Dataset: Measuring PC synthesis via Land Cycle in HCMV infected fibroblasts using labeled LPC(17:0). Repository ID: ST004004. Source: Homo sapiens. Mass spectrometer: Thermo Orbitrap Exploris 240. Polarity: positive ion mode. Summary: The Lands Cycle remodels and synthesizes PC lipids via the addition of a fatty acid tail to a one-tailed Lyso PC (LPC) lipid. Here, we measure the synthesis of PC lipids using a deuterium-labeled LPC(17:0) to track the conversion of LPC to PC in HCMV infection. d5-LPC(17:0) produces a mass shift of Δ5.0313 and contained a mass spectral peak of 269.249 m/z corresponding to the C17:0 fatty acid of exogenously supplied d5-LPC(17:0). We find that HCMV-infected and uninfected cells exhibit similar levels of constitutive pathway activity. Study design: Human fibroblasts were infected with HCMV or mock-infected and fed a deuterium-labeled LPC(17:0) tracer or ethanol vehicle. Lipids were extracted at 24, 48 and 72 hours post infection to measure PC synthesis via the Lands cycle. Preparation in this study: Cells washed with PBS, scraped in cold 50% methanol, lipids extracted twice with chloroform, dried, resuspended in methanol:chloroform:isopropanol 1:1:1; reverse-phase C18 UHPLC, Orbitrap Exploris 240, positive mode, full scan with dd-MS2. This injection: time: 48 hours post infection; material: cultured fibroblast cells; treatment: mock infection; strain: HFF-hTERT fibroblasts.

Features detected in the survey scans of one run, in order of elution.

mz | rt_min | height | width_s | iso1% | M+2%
758.680 | 12.06 | 8.1e4 | 3 | - | -
431.243 | 12.06 | 5.8e4 | 43 | - | -
929.834 | 12.06 | 5.5e4 | 13 | - | -
484.155 | 12.06 | 5.3e4 | 19 | - | -
716.633 | 12.07 | 5.6e5 | 6 | 55 | -
738.712 | 12.07 | 5.6e5 | 4 | 47 | 15
654.618 | 12.07 | 5.3e5 | 5 | 48 | -
724.696 | 12.07 | 9.6e4 | 4 | - | -
420.219 | 12.07 | 6.8e4 | 50 | - | -
503.413 | 12.07 | 6.2e4 | 19 | - | -
747.604 | 12.08 | 2.0e5 | 5 | 38 | -
921.729 | 12.10 | 5.1e5 | 7 | 83 | 25
742.649 | 12.10 | 4.7e5 | 5 | 57 | -
951.910 | 12.10 | 4.4e5 | 8 | 72 | 20
904.831 | 12.10 | 3.3e5 | 8 | - | -
826.742 | 12.10 | 3.1e5 | 5 | 52 | -
936.800 | 12.10 | 2.9e5 | 6 | 77 | -
883.714 | 12.10 | 2.3e5 | 7 | 65 | -
928.814 | 12.10 | 2.1e5 | 7 | - | -
1020.894 | 12.10 | 1.8e5 | 4 | 84 | -
973.743 | 12.10 | 6.3e4 | 7 | 85 | -
551.356 | 12.10 | 6.0e4 | 48 | - | -
962.816 | 12.10 | 5.6e4 | 13 | - | -
587.456 | 12.10 | 5.2e4 | 16 | - | -
489.415 | 12.10 | 5.0e4 | 16 | - | -
470.369 | 12.10 | 5.0e4 | 9 | - | -
894.848 | 12.11 | 4.1e5 | 5 | 55 | 22
1034.910 | 12.11 | 1.7e5 | 7 | - | -
845.698 | 12.11 | 1.7e5 | 5 | 56 | -
974.815 | 12.11 | 1.0e5 | 12 | 83 | -
829.800 | 12.11 | 9.5e4 | 3 | - | -
646.473 | 12.11 | 8.7e4 | 34 | - | -
415.212 | 12.11 | 8.4e4 | 93 | - | -
335.279 | 12.11 | 7.8e4 | 10 | - | -
660.353 | 12.11 | 6.8e4 | 30 | - | -
955.771 | 12.11 | 6.4e4 | 7 | 83 | -
866.816 | 12.13 | 2.1e5 | 5 | - | -
551.503 | 12.13 | 9.6e4 | 8 | - | -
880.832 | 12.14 | 9.6e4 | 5 | - | -
905.834 | 12.15 | 2.5e5 | 10 | - | -
917.755 | 12.15 | 1.3e5 | 7 | 62 | -
665.460 | 12.15 | 6.8e4 | 12 | - | -
543.430 | 12.15 | 6.1e4 | 12 | - | -
512.264 | 12.15 | 5.9e4 | 40 | - | -
685.435 | 12.15 | 5.9e4 | 14 | - | -
963.819 | 12.15 | 5.0e4 | 4 | - | -
975.904 | 12.17 | 9.7e4 | 8 | - | -
302.305 | 12.17 | 5.6e4 | 22 | - | -
912.800 | 12.18 | 4.6e5 | 10 | 77 | -
996.894 | 12.18 | 2.7e5 | 9 | 74 | -
909.729 | 12.18 | 1.3e5 | 7 | 68 | -
915.813 | 12.18 | 9.2e4 | 9 | - | -
552.507 | 12.18 | 5.0e4 | 6 | - | -
893.755 | 12.19 | 6.3e5 | 9 | 64 | -
855.816 | 12.19 | 5.4e5 | 7 | 58 | 17
939.909 | 12.19 | 2.9e5 | 6 | 52 | 31
930.846 | 12.19 | 2.5e5 | 9 | - | -
762.711 | 12.19 | 2.4e5 | 5 | 48 | -
734.680 | 12.19 | 2.0e5 | 5 | 56 | -
977.926 | 12.19 | 1.7e5 | 7 | 91 | -
713.563 | 12.19 | 1.5e5 | 10 | 64 | -
685.589 | 12.19 | 1.2e5 | 7 | - | -
764.728 | 12.19 | 1.0e5 | 6 | 70 | -
774.711 | 12.19 | 7.8e4 | 5 | - | -
871.714 | 12.21 | 4.6e5 | 6 | 58 | 18
1322.174 | 12.21 | 2.2e5 | 3 | 82 | -
680.633 | 12.21 | 1.9e5 | 5 | 43 | -
860.771 | 12.21 | 1.1e5 | 7 | 70 | -
686.592 | 12.21 | 9.9e4 | 7 | - | -
906.848 | 12.22 | 2.6e5 | 6 | - | -
712.696 | 12.22 | 2.2e5 | 4 | - | -
1480.325 | 12.22 | 1.9e5 | 3 | 81 | 58
1037.850 | 12.22 | 9.0e4 | 3 | - | -
492.426 | 12.22 | 6.6e4 | 69 | - | -
924.731 | 12.22 | 5.6e4 | 10 | - | -
930.759 | 12.22 | 4.9e4 | 4 | - | -
1267.203 | 12.23 | 3.7e5 | 4 | 126 | 45
938.815 | 12.23 | 3.7e5 | 7 | 50 | -
663.547 | 12.23 | 2.6e5 | 5 | 38 | -
684.665 | 12.23 | 1.8e5 | 4 | - | -
1352.300 | 12.23 | 1.6e5 | 4 | - | -
789.730 | 12.23 | 8.9e4 | 6 | - | -
739.578 | 12.23 | 7.4e4 | 3 | - | -
802.743 | 12.25 | 5.2e5 | 5 | 71 | 22
723.604 | 12.25 | 4.5e5 | 5 | 53 | 17
1022.910 | 12.25 | 1.2e5 | 10 | 87 | -
788.727 | 12.25 | 1.0e5 | 6 | - | -
625.236 | 12.26 | 7.4e4 | 57 | - | -
835.237 | 12.26 | 5.5e4 | 37 | - | -
1298.174 | 12.28 | 3.3e5 | 4 | 104 | -
1293.219 | 12.28 | 2.0e5 | 5 | 117 | -
573.440 | 12.28 | 5.1e4 | 9 | - | -
965.925 | 12.29 | 6.3e5 | 5 | 70 | 24
897.729 | 12.29 | 6.1e5 | 8 | 62 | 19
577.519 | 12.29 | 2.8e5 | 9 | 30 | -
886.786 | 12.29 | 2.3e5 | 7 | 79 | -
1721.468 | 12.29 | 1.6e5 | 3 | 150 | -
949.742 | 12.29 | 1.4e5 | 7 | 74 | -
1506.341 | 12.29 | 1.4e5 | 6 | 88 | -
966.733 | 12.29 | 1.2e5 | 7 | 54 | -
